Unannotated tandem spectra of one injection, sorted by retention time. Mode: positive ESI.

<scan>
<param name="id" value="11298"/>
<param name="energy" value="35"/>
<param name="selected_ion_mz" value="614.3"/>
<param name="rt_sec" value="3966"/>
<Mz>308.2 323.4 381.2 501.9 512.6 570.6 572.5 596.2 603.4 609.8</Mz>
<relInt>27 100 33 36 35 26 39 46 50 35</relInt>
</scan>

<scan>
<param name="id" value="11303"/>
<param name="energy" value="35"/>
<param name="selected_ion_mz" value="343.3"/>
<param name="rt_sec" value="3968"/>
<Mz>240.2 268.3 307.2 325.2</Mz>
<relInt>9 13 4 100</relInt>
</scan>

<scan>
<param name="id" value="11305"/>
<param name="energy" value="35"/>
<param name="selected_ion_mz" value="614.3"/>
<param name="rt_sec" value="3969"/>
<Mz>318.0 414.6 424.1 508.1 554.5 578.5 590.6 595.6 596.4 597.3</Mz>
<relInt>16 18 13 21 16 24 44 100 57 18</relInt>
</scan>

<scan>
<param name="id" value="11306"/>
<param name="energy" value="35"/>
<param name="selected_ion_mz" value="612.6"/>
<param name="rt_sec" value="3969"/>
<Mz>388.2 422.6 454.5 533.4 552.4 564.2 567.2 594.2 595.2 603.5</Mz>
<relInt>31 47 30 33 29 29 65 100 36 51</relInt>
</scan>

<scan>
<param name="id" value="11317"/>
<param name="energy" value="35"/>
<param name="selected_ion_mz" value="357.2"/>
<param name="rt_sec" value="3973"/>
<Mz>209.1 245.2 283.1 311.3 315.5 321.3 339.2</Mz>
<relInt>3 4 3 3 4 7 100</relInt>
</scan>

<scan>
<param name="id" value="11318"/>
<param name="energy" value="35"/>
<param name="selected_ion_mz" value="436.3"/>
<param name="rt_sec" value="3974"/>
<Mz>275.3 283.3 344.1 362.1 386.5 391.3 401.1 418.4 419.2 428.1</Mz>
<relInt>9 11 8 10 8 30 100 53 45 12</relInt>
</scan>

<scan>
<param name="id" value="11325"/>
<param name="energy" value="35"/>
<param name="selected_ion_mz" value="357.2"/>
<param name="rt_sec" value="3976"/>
<Mz>245.1 311.0 315.9 321.1 339.2</Mz>
<relInt>2 2 2 9 100</relInt>
</scan>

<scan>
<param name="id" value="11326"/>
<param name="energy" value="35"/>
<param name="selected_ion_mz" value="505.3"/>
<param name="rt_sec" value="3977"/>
<Mz>373.2 419.2 434.0 445.4 447.3 469.4 473.3 486.6 487.3 495.8</Mz>
<relInt>31 41 33 26 32 100 37 48 77 34</relInt>
</scan>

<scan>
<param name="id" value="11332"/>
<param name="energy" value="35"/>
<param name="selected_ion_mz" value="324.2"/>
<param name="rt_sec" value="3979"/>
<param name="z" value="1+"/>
<Mz>212.0 268.2</Mz>
<relInt>3 100</relInt>
</scan>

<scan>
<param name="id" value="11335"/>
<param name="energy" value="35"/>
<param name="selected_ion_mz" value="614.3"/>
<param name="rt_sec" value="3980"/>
<Mz>343.3 363.2 442.5 495.2 518.3 526.4 561.5 577.8 595.5 600.3</Mz>
<relInt>60 53 56 63 49 52 51 59 100 76</relInt>
</scan>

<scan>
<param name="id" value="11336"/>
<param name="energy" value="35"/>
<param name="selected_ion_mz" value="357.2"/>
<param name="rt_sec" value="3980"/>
<Mz>245.3 283.2 311.1 316.0 321.3 339.3</Mz>
<relInt>3 3 2 3 16 100</relInt>
</scan>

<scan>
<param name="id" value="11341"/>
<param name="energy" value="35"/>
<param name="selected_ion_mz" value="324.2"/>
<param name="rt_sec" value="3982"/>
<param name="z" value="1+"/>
<Mz>212.1 268.1</Mz>
<relInt>3 100</relInt>
</scan>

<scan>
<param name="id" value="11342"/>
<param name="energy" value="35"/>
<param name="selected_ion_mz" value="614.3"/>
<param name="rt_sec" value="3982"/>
<Mz>292.1 360.1 440.2 496.3 554.0 570.1 595.2 596.0 597.3 605.8</Mz>
<relInt>57 49 37 54 48 41 93 100 47 50</relInt>
</scan>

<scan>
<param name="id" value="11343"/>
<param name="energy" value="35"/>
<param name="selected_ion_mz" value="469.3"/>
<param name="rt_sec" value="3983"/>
<Mz>173.0 201.3 337.2 353.3 391.1 405.3 407.5 423.4 425.3 451.2</Mz>
<relInt>11 15 13 13 11 12 21 12 12 100</relInt>
</scan>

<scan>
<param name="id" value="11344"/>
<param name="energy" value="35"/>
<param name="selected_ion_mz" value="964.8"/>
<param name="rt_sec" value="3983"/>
<Mz>328.1 611.4 775.7 855.2 871.6 879.7 888.7 946.1 947.2</Mz>
<relInt>62 36 20 35 54 20 69 100 32</relInt>
</scan>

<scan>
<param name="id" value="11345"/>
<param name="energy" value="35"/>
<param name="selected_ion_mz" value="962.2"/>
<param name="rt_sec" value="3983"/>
<Mz>585.4 652.5 706.4 782.1 809.5 829.5 943.2 944.1 947.8</Mz>
<relInt>88 72 100 21 87 29 69 36 26</relInt>
</scan>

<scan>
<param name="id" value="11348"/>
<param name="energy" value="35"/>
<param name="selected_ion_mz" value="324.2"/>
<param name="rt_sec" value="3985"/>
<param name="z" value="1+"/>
<Mz>212.1 268.2</Mz>
<relInt>4 100</relInt>
</scan>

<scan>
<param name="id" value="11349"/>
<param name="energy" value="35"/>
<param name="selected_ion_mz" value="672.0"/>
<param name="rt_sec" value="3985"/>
<Mz>354.1 369.3 423.4 425.3 510.3 523.3 592.7 635.5 653.2 654.2</Mz>
<relInt>53 30 36 28 27 38 67 69 100 35</relInt>
</scan>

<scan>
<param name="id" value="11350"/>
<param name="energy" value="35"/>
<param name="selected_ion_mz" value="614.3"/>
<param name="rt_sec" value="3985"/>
<Mz>335.2 355.1 403.0 514.8 526.6 555.5 569.4 570.2 591.9 596.3</Mz>
<relInt>48 23 40 24 38 41 24 29 35 100</relInt>
</scan>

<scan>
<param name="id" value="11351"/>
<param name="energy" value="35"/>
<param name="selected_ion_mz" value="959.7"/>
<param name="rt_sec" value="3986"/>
<Mz>579.5 649.7 737.2 788.9 852.9 915.4 925.6 927.4</Mz>
<relInt>50 20 85 67 20 100 27 59</relInt>
</scan>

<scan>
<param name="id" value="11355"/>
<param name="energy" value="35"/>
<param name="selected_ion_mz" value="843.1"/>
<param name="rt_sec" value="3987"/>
<Mz>435.7 480.6 489.2 589.5 601.1 631.2 744.4 788.3 809.3 824.9</Mz>
<relInt>39 27 27 34 27 34 32 39 49 100</relInt>
</scan>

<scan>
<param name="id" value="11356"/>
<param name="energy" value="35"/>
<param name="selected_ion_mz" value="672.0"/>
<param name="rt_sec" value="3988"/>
<Mz>311.3 481.6 509.6 551.3 627.8 634.4 635.2 653.5 654.3 671.6</Mz>
<relInt>41 51 33 38 53 36 53 100 35 38</relInt>
</scan>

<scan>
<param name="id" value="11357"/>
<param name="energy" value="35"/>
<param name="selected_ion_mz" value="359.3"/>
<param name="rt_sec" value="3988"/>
<Mz>268.3 271.1 275.1 277.3 285.2 313.2 323.2 341.2 342.0 350.0</Mz>
<relInt>22 5 4 4 3 4 19 100 3 4</relInt>
</scan>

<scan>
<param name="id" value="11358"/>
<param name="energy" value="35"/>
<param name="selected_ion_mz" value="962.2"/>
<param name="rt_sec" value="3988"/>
<Mz>336.3 481.4 520.4 523.3 697.1 800.8 836.2 888.7 890.7 927.3</Mz>
<relInt>21 30 40 25 41 18 21 50 15 100</relInt>
</scan>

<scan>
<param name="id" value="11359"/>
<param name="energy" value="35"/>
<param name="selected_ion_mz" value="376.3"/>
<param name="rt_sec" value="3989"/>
<Mz>272.1 295.3 313.2 327.0 334.9 340.1 341.1 345.3 358.3 359.3</Mz>
<relInt>13 13 18 18 28 15 76 16 56 100</relInt>
</scan>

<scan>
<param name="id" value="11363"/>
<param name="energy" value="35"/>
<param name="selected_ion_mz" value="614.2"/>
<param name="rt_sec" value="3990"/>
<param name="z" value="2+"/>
<Mz>433.8 481.3 523.5 543.6 556.4 569.5 578.0 593.1 595.7 605.6</Mz>
<relInt>15 18 17 20 19 22 30 21 100 22</relInt>
</scan>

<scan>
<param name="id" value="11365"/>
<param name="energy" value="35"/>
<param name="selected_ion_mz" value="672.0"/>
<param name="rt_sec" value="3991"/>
<Mz>350.9 381.0 509.4 539.4 588.0 596.2 611.2 651.1 653.3 661.8</Mz>
<relInt>74 71 80 86 64 62 81 64 74 100</relInt>
</scan>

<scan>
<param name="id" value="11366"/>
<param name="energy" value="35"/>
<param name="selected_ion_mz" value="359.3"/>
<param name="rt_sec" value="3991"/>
<Mz>201.1 268.3 271.0 285.2 287.2 313.2 318.0 323.3 341.2 341.9</Mz>
<relInt>5 33 6 11 4 4 3 24 100 6</relInt>
</scan>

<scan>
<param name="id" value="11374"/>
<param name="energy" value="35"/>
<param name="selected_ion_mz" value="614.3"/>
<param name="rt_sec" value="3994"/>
<Mz>327.5 367.2 368.4 457.1 525.5 551.4 555.7 578.3 596.3 597.5</Mz>
<relInt>42 36 25 27 34 26 24 82 100 49</relInt>
</scan>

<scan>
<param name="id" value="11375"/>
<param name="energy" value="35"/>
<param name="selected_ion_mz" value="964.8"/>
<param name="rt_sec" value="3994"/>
<Mz>318.3 348.8 547.8 900.0 929.0 946.4 947.4 964.8</Mz>
<relInt>36 100 73 77 87 63 53 60</relInt>
</scan>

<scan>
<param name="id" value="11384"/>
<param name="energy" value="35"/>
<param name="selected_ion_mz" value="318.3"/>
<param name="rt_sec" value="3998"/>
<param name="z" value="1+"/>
<Mz>266.3 282.4 283.3 300.5 301.3</Mz>
<relInt>3 9 39 23 100</relInt>
</scan>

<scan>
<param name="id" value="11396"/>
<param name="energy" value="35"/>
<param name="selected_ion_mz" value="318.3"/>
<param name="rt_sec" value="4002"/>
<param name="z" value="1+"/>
<Mz>266.3 282.3 283.3 300.5 301.3</Mz>
<relInt>3 7 42 22 100</relInt>
</scan>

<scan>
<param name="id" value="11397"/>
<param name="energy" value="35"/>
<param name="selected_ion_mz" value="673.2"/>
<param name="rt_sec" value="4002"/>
<Mz>367.6 410.3 556.6 560.3 591.4 627.5 642.3 643.4 654.5 655.4</Mz>
<relInt>41 52 63 39 47 46 43 88 100 81</relInt>
</scan>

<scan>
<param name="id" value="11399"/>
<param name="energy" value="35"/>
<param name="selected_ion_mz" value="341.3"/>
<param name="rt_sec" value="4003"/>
<Mz>108.9 121.0 135.0 146.9 245.3 247.2 267.0 295.2 305.2 323.3</Mz>
<relInt>3 3 6 2 3 4 2 3 3 100</relInt>
</scan>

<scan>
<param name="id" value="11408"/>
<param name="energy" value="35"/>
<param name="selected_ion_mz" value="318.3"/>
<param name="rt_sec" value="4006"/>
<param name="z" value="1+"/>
<Mz>265.3 266.3 282.2 283.4 300.3 301.3</Mz>
<relInt>3 3 12 47 24 100</relInt>
</scan>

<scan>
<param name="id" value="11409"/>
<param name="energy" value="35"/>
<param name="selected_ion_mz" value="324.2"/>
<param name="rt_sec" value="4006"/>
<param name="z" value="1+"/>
<Mz>212.1 268.1</Mz>
<relInt>3 100</relInt>
</scan>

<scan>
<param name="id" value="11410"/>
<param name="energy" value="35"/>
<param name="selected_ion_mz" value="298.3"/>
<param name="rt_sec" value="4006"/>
<Mz>245.3 263.2 280.2</Mz>
<relInt>2 2 100</relInt>
</scan>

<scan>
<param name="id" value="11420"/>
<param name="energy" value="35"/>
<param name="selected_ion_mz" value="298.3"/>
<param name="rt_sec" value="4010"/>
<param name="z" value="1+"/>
<Mz>280.3</Mz>
<relInt>100</relInt>
</scan>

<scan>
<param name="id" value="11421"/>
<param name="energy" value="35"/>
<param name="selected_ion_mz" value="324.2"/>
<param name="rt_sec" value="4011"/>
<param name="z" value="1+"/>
<Mz>212.1 268.2</Mz>
<relInt>3 100</relInt>
</scan>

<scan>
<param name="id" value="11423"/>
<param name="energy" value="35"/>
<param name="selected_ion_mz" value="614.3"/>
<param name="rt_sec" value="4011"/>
<Mz>227.2 301.1 307.2 526.1 565.2 566.0 568.1 578.1 595.5 596.3</Mz>
<relInt>80 89 58 52 44 50 40 82 100 43</relInt>
</scan>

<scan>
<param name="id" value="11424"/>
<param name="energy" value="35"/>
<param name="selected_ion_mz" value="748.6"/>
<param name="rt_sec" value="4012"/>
<Mz>298.0 464.3 579.6 638.5 650.2 685.8 702.1 704.3 730.5 731.2</Mz>
<relInt>57 65 70 51 68 72 73 42 55 100</relInt>
</scan>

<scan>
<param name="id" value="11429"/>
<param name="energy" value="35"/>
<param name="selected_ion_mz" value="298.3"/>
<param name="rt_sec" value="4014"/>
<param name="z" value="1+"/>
<Mz>280.3</Mz>
<relInt>100</relInt>
</scan>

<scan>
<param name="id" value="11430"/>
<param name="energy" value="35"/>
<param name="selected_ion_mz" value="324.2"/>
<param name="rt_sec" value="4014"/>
<Mz>211.9 268.1</Mz>
<relInt>3 100</relInt>
</scan>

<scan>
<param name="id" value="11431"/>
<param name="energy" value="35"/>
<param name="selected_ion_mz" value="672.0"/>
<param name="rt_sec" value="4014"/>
<Mz>281.5 299.1 439.4 454.9 483.7 546.3 611.4 625.8 653.6 657.4</Mz>
<relInt>89 37 59 44 42 37 54 48 100 54</relInt>
</scan>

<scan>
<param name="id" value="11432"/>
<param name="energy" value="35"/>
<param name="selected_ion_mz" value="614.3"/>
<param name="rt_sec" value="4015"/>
<Mz>387.0 388.6 415.2 450.1 494.4 497.6 554.1 572.8 595.9 596.6</Mz>
<relInt>24 24 35 25 23 24 27 40 100 39</relInt>
</scan>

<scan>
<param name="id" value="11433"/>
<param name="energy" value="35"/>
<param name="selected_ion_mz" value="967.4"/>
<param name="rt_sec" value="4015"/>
<Mz>804.7 875.7 903.6 913.2 942.9</Mz>
<relInt>34 100 59 10 43</relInt>
</scan>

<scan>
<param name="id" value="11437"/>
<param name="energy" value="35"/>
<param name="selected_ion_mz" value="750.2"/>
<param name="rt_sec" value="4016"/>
<Mz>444.0 499.3 571.4 605.3 622.9 658.2 703.2 714.2 731.7 732.4</Mz>
<relInt>55 55 55 39 65 42 50 52 85 100</relInt>
</scan>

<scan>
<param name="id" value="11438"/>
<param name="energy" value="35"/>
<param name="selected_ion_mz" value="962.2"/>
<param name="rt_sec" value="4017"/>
<Mz>319.7 475.1 590.6 778.3 809.8 829.8 918.9 925.3 939.1 962.0</Mz>
<relInt>100 51 53 61 66 44 44 43 33 40</relInt>
</scan>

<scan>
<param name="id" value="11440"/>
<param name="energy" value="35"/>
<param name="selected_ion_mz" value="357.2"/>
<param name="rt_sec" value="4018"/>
<Mz>245.2 283.1 315.7 321.3 339.2 348.1</Mz>
<relInt>3 3 3 8 100 3</relInt>
</scan>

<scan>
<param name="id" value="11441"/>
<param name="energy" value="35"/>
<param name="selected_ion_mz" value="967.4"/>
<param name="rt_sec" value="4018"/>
<Mz>606.3 781.1 819.6 871.4 921.2 931.9</Mz>
<relInt>31 12 68 100 69 39</relInt>
</scan>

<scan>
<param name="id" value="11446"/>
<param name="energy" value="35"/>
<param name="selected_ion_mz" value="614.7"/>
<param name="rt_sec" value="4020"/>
<Mz>324.5 401.5 483.1 501.2 533.3 538.9 571.1 596.6 597.5 614.7</Mz>
<relInt>27 38 31 41 28 34 30 100 71 26</relInt>
</scan>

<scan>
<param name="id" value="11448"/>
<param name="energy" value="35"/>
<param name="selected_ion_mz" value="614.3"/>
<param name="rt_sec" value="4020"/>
<Mz>242.2 251.9 341.1 359.4 385.5 437.3 455.3 582.5 596.0 597.0</Mz>
<relInt>27 27 32 29 29 26 44 31 100 25</relInt>
</scan>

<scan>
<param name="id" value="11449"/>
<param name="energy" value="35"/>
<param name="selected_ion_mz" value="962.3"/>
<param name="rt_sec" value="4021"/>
<Mz>470.5 573.5 609.3 795.8 813.4 847.4 882.9 889.8 926.1 944.4</Mz>
<relInt>38 33 23 18 26 17 31 45 94 100</relInt>
</scan>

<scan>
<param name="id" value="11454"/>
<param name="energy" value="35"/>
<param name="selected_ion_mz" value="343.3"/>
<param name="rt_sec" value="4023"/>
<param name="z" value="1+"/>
<Mz>307.3 325.3</Mz>
<relInt>4 100</relInt>
</scan>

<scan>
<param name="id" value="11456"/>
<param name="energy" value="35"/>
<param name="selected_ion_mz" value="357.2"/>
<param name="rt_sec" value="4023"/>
<Mz>263.2 315.6 321.2 339.3</Mz>
<relInt>3 3 10 100</relInt>
</scan>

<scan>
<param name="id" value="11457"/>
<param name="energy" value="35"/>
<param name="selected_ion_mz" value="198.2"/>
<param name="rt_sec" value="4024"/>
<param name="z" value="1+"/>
<Mz>68.9 80.9 82.9 92.9 94.9 97.0 106.9 110.9 121.0 180.1</Mz>
<relInt>49 60 100 44 55 91 61 36 60 39</relInt>
</scan>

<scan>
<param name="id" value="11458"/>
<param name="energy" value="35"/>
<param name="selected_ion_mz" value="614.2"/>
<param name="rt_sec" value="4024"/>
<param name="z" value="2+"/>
<Mz>251.1 273.1 332.4 486.5 524.0 578.0 586.6 595.8 596.8 1068.1</Mz>
<relInt>41 34 72 31 40 35 32 100 88 44</relInt>
</scan>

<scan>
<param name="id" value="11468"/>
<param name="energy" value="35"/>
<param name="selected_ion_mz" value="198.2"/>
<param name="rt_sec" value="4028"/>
<Mz>68.9 80.9 83.0 92.9 94.9 96.9 100.0 107.0 111.0 121.0</Mz>
<relInt>41 45 100 38 41 80 38 53 38 63</relInt>
</scan>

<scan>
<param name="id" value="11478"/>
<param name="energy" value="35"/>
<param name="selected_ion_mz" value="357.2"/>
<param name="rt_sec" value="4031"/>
<Mz>245.2 269.3 283.0 315.9 321.3 339.3</Mz>
<relInt>3 2 3 4 12 100</relInt>
</scan>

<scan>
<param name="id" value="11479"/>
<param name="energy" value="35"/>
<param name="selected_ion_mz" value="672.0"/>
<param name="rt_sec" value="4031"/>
<Mz>397.3 399.1 499.1 520.2 597.3 604.1 616.4 639.7 653.3 654.4</Mz>
<relInt>31 22 27 26 25 37 18 40 100 35</relInt>
</scan>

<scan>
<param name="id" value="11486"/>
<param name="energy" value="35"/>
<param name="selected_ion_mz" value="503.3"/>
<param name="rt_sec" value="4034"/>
<Mz>377.4 400.8 419.0 443.7 457.5 459.2 467.3 471.2 485.2 487.1</Mz>
<relInt>29 33 39 100 57 76 96 32 76 90</relInt>
</scan>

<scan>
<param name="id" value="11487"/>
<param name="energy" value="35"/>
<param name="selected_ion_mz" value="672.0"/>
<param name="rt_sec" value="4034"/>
<Mz>299.3 311.4 478.2 539.4 547.1 607.6 636.8 647.8 653.4 654.2</Mz>
<relInt>35 50 46 33 31 40 29 52 99 100</relInt>
</scan>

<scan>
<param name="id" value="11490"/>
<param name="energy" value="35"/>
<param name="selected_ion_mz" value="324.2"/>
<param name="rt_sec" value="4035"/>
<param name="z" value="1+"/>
<Mz>212.1 268.1</Mz>
<relInt>3 100</relInt>
</scan>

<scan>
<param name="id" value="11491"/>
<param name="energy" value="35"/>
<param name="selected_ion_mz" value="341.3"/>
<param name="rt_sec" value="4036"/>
<Mz>109.1 121.0 135.0 147.0 149.1 247.2 305.2 323.2</Mz>
<relInt>2 3 3 2 3 4 3 100</relInt>
</scan>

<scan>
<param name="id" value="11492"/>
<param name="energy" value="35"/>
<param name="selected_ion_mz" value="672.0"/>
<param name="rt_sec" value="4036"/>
<Mz>311.1 471.4 499.6 525.5 565.7 596.3 597.4 613.6 653.4 654.5</Mz>
<relInt>20 21 21 20 21 49 24 35 100 30</relInt>
</scan>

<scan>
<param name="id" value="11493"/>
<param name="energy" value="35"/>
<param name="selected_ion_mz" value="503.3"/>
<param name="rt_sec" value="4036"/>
<Mz>281.2 309.2 338.8 375.3 393.5 438.9 457.2 467.3 468.8 485.2</Mz>
<relInt>26 31 17 18 31 18 17 39 20 100</relInt>
</scan>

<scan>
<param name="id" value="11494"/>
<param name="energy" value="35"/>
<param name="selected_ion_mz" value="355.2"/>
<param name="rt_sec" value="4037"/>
<Mz>183.0 243.2 267.1 281.2 309.2 313.8 319.3 327.3 331.7 337.2</Mz>
<relInt>2 2 5 2 8 32 3 4 5 100</relInt>
</scan>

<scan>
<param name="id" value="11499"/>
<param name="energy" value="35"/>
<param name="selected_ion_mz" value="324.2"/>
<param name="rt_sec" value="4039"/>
<Mz>212.0 268.1</Mz>
<relInt>3 100</relInt>
</scan>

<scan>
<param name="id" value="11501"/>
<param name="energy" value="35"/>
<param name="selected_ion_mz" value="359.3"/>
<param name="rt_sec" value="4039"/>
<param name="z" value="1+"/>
<Mz>171.1 211.3 251.2 265.4 270.9 285.1 313.2 315.8 323.3 341.2</Mz>
<relInt>4 3 3 3 3 7 6 4 15 100</relInt>
</scan>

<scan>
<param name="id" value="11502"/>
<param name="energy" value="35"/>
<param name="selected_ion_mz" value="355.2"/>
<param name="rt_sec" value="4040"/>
<Mz>225.1 261.1 267.1 309.1 313.8 319.2 331.8 337.2 346.1</Mz>
<relInt>2 3 4 5 36 3 5 100 2</relInt>
</scan>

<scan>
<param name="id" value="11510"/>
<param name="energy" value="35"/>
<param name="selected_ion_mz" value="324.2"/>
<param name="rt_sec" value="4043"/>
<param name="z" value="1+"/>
<Mz>212.1 268.2</Mz>
<relInt>3 100</relInt>
</scan>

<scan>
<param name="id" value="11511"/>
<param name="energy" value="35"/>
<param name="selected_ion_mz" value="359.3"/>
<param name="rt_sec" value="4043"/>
<Mz>211.1 247.3 251.3 270.9 285.1 313.3 323.2 339.4 341.2 342.3</Mz>
<relInt>3 3 5 7 2 3 9 2 100 4</relInt>
</scan>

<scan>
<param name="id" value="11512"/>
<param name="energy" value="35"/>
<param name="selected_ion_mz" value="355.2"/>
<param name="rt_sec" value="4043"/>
<Mz>267.0 281.0 297.2 308.9 313.9 327.0 331.6 337.2</Mz>
<relInt>4 2 4 6 34 3 4 100</relInt>
</scan>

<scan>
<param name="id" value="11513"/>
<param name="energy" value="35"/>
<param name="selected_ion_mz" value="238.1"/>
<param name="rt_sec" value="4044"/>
<Mz>108.9 113.9 142.0 164.1 169.9 192.1 196.0 208.1 210.1 220.1</Mz>
<relInt>4 3 100 3 77 50 16 3 12 39</relInt>
</scan>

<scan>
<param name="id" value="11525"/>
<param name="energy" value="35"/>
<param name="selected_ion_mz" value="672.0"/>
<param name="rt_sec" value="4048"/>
<Mz>251.3 281.4 449.2 467.2 526.5 591.3 623.4 647.6 653.6 655.0</Mz>
<relInt>25 39 39 41 29 25 31 27 100 33</relInt>
</scan>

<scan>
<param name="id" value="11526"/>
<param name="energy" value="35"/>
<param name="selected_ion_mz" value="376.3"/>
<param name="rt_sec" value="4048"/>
<Mz>285.2 325.2 327.2 331.1 340.7 341.4 358.0 358.8 359.4 367.1</Mz>
<relInt>28 30 48 46 63 53 100 77 78 44</relInt>
</scan>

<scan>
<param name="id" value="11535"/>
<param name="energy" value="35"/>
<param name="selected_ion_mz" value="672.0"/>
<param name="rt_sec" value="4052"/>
<Mz>369.3 421.2 464.5 539.4 594.8 597.6 625.8 653.0 653.8 662.4</Mz>
<relInt>90 42 41 54 43 74 48 49 100 63</relInt>
</scan>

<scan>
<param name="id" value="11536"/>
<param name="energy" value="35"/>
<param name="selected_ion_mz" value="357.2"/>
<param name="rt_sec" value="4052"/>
<Mz>209.1 245.3 263.3 283.3 315.6 321.3 339.2</Mz>
<relInt>2 3 3 3 4 10 100</relInt>
</scan>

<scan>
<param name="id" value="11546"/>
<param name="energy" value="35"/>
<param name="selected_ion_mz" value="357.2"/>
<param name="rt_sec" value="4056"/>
<Mz>245.3 315.1 315.9 321.3 339.2</Mz>
<relInt>4 3 3 8 100</relInt>
</scan>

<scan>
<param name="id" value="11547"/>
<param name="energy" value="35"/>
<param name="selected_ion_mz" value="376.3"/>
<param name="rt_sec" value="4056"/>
<Mz>136.9 231.0 236.9 313.1 327.4 334.5 340.4 341.3 358.5 359.2</Mz>
<relInt>11 17 11 20 12 17 24 57 73 100</relInt>
</scan>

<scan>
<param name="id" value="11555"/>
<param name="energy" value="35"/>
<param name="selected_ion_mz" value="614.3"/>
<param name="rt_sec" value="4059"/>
<Mz>298.1 311.9 366.4 545.0 570.6 574.1 578.2 595.6 596.6 605.4</Mz>
<relInt>35 32 31 34 34 100 45 41 96 64</relInt>
</scan>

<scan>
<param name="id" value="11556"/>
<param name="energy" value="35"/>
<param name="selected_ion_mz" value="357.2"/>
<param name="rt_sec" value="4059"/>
<Mz>223.1 245.1 283.1 315.0 316.0 321.2 339.2</Mz>
<relInt>2 2 3 3 2 10 100</relInt>
</scan>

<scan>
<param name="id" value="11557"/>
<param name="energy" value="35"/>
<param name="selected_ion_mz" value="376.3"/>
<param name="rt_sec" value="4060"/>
<Mz>120.9 163.2 190.1 313.2 327.1 341.2 345.1 355.4 358.1 359.1</Mz>
<relInt>13 8 11 19 12 39 13 8 32 100</relInt>
</scan>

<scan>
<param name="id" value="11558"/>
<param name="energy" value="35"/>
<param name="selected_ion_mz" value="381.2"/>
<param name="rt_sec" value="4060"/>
<Mz>223.2 237.0 251.0 265.0 309.3 321.2 323.2 335.0 363.2 364.3</Mz>
<relInt>5 4 6 4 5 9 6 5 100 6</relInt>
</scan>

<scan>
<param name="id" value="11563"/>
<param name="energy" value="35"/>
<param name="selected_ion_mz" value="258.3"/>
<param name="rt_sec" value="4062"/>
<Mz>240.2</Mz>
<relInt>100</relInt>
</scan>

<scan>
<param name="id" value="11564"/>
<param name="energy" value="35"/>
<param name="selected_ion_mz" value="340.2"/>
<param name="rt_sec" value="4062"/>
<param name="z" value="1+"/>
<Mz>109.0 121.1 123.0 135.1 136.0 149.1 205.1 237.2 322.1 323.1</Mz>
<relInt>16 12 19 33 100 61 61 33 28 31</relInt>
</scan>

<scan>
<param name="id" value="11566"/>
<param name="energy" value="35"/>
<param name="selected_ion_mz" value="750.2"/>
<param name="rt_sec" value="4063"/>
<Mz>259.4 374.2 507.1 661.7 668.5 672.3 717.7 727.7 732.7 740.4</Mz>
<relInt>77 61 64 100 85 48 81 68 66 62</relInt>
</scan>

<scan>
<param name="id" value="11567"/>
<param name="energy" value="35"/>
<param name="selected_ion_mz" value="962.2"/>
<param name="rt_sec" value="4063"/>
<Mz>652.1 757.4 860.1 943.3</Mz>
<relInt>64 47 10 100</relInt>
</scan>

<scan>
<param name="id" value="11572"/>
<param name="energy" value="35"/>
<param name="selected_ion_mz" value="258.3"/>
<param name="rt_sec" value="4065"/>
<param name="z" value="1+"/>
<Mz>240.3</Mz>
<relInt>100</relInt>
</scan>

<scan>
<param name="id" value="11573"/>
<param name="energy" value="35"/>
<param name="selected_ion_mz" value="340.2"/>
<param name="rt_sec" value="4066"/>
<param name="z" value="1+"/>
<Mz>109.0 121.0 123.0 135.1 135.9 149.1 205.2 237.1 322.2 323.1</Mz>
<relInt>13 15 16 17 100 56 50 34 14 16</relInt>
</scan>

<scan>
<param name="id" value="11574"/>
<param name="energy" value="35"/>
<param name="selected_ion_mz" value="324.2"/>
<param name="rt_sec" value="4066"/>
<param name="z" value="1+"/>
<Mz>212.1 268.1</Mz>
<relInt>4 100</relInt>
</scan>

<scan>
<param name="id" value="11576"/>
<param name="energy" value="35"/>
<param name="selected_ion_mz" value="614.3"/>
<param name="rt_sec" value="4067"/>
<Mz>178.4 221.1 310.2 311.1 408.5 525.5 555.7 595.9 596.5 597.2</Mz>
<relInt>27 22 21 17 22 17 22 100 41 31</relInt>
</scan>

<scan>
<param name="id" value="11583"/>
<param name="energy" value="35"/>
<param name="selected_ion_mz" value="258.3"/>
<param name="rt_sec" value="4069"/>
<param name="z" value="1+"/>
<Mz>240.2</Mz>
<relInt>100</relInt>
</scan>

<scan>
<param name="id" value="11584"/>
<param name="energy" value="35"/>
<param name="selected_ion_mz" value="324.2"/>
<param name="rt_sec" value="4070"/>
<Mz>212.1 268.1</Mz>
<relInt>2 100</relInt>
</scan>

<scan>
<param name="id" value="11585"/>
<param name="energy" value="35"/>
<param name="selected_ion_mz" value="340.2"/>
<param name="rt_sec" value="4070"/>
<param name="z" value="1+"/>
<Mz>109.0 120.9 123.0 135.1 135.9 149.0 205.2 237.2 322.1 323.2</Mz>
<relInt>19 20 17 25 100 44 62 30 29 28</relInt>
</scan>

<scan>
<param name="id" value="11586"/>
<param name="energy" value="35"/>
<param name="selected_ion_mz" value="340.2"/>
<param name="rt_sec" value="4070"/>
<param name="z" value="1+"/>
<Mz>109.0 120.9 122.9 135.1 135.9 149.1 247.3 305.2 323.2 324.3</Mz>
<relInt>2 3 3 4 4 4 6 4 100 2</relInt>
</scan>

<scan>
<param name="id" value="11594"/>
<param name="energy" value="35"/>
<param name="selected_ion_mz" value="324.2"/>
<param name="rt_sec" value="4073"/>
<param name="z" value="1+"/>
<Mz>212.0 268.2</Mz>
<relInt>3 100</relInt>
</scan>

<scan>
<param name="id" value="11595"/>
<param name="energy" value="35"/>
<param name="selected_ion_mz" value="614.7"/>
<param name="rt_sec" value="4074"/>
<Mz>249.4 383.5 423.3 453.1 486.4 495.4 578.2 581.4 596.1 597.2</Mz>
<relInt>25 38 36 28 31 26 27 28 100 62</relInt>
</scan>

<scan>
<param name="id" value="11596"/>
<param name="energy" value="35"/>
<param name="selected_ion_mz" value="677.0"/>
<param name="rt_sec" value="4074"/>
<Mz>294.3 455.5 599.4 623.4 628.2 630.2 641.2 649.1 658.1 659.7</Mz>
<relInt>40 63 42 46 79 78 44 95 100 60</relInt>
</scan>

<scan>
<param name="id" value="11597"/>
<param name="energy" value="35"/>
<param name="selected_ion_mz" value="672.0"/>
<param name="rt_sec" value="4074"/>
<Mz>259.3 369.1 395.2 509.3 519.6 524.0 558.5 613.3 653.4 655.2</Mz>
<relInt>33 36 33 61 42 45 54 39 100 41</relInt>
</scan>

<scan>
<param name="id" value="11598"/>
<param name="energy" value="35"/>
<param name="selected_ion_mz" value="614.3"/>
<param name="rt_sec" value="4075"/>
<Mz>407.4 431.4 466.6 554.2 568.8 572.8 577.8 582.4 595.5 597.1</Mz>
<relInt>28 20 100 23 32 39 22 36 78 94</relInt>
</scan>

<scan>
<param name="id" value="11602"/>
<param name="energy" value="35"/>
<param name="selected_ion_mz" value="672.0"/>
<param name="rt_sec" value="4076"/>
<Mz>311.2 379.4 473.6 583.6 607.5 616.3 637.5 642.7 653.3 654.3</Mz>
<relInt>43 39 30 23 33 28 22 29 38 100</relInt>
</scan>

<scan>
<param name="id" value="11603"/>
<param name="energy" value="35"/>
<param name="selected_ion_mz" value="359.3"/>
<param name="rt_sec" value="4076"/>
<Mz>168.9 211.3 251.3 271.0 285.1 313.1 317.8 323.4 331.9 341.3</Mz>
<relInt>5 3 8 5 6 7 4 12 3 100</relInt>
</scan>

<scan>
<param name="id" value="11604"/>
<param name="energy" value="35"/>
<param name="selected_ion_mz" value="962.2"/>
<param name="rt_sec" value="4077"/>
<Mz>689.5 724.8 758.6 793.4 801.7 807.0 892.6 933.5 935.4 944.7</Mz>
<relInt>28 100 15 17 29 63 12 47 17 60</relInt>
</scan>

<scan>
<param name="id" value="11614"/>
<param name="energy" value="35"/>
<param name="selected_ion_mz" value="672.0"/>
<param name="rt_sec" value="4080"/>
<Mz>310.2 427.5 509.3 543.4 635.3 640.4 648.9 653.1 653.8 654.6</Mz>
<relInt>42 42 85 90 46 100 41 69 37 61</relInt>
</scan>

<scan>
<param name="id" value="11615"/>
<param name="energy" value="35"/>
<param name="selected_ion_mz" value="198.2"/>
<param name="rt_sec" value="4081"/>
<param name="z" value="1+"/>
<Mz>68.9 80.9 82.9 93.0 94.9 97.0 99.9 106.9 121.0 180.1</Mz>
<relInt>49 40 100 44 47 92 41 48 46 38</relInt>
</scan>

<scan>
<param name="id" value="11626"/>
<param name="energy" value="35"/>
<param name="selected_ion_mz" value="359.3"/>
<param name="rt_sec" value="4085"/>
<Mz>148.8 247.3 255.1 258.7 265.4 269.2 315.5 323.2 341.2 349.9</Mz>
<relInt>4 3 3 4 3 4 5 11 100 4</relInt>
</scan>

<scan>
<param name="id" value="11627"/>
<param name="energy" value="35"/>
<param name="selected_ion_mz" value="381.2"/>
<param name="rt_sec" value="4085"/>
<Mz>193.0 250.9 281.1 307.3 319.2 321.8 323.1 335.2 345.0 363.2</Mz>
<relInt>6 4 4 7 4 4 13 8 4 100</relInt>
</scan>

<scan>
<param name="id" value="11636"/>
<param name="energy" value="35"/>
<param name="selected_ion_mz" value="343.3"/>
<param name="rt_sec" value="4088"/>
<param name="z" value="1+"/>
<Mz>307.2 325.2</Mz>
<relInt>5 100</relInt>
</scan>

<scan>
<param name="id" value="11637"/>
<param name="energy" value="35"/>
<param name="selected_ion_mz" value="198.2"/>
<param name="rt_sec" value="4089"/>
<Mz>68.9 80.9 82.9 93.0 95.0 97.0 99.9 106.9 121.0 180.1</Mz>
<relInt>55 48 100 33 48 89 33 56 50 37</relInt>
</scan>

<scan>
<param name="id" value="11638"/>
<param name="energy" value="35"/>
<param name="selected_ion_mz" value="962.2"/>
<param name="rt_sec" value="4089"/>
<Mz>417.5 467.5 557.9 697.6 930.3 944.5</Mz>
<relInt>93 97 60 56 33 100</relInt>
</scan>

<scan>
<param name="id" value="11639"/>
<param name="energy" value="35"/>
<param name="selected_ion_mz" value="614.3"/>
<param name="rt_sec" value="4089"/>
<Mz>293.4 322.5 349.3 484.0 540.0 560.0 584.4 595.6 597.2 609.4</Mz>
<relInt>52 71 90 86 96 92 55 100 68 52</relInt>
</scan>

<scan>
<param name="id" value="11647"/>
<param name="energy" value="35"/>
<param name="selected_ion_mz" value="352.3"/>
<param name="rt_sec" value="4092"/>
<Mz>166.0 184.0 214.2 260.1 306.0 310.9 334.2</Mz>
<relInt>29 100 15 2 2 2 9</relInt>
</scan>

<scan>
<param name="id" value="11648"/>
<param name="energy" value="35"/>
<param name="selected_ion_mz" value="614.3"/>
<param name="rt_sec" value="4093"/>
<Mz>453.3 478.0 481.4 488.6 490.1 511.9 569.7 570.4 595.5 596.5</Mz>
<relInt>31 30 28 39 32 53 61 32 45 100</relInt>
</scan>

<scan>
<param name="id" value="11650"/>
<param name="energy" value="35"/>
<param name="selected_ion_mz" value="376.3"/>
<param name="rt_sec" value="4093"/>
<Mz>156.4 277.4 313.3 317.3 331.2 334.9 341.1 348.3 358.1 359.2</Mz>
<relInt>19 18 36 18 16 17 64 23 100 89</relInt>
</scan>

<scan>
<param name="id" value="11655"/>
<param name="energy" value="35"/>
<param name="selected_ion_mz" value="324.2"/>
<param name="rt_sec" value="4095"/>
<Mz>212.1 268.1</Mz>
<relInt>3 100</relInt>
</scan>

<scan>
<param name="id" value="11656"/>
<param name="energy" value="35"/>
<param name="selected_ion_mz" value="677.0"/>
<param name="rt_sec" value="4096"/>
<Mz>295.3 484.7 556.4 574.0 616.3 631.3 640.5 645.7 648.5 658.5</Mz>
<relInt>39 39 34 42 33 48 40 91 34 100</relInt>
</scan>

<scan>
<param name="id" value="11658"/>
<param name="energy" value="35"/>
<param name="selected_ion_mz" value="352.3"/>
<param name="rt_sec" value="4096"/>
<Mz>165.9 182.0 184.0 214.2 334.3</Mz>
<relInt>32 3 100 9 10</relInt>
</scan>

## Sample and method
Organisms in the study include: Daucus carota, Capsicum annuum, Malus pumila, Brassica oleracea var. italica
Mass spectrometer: LTQ-FT (Thermo Fisher Scientific)
This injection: isolate: KDRI2022_SE62_KP015; organism: Fragaria x ananassa; tissue: fruit
Dataset: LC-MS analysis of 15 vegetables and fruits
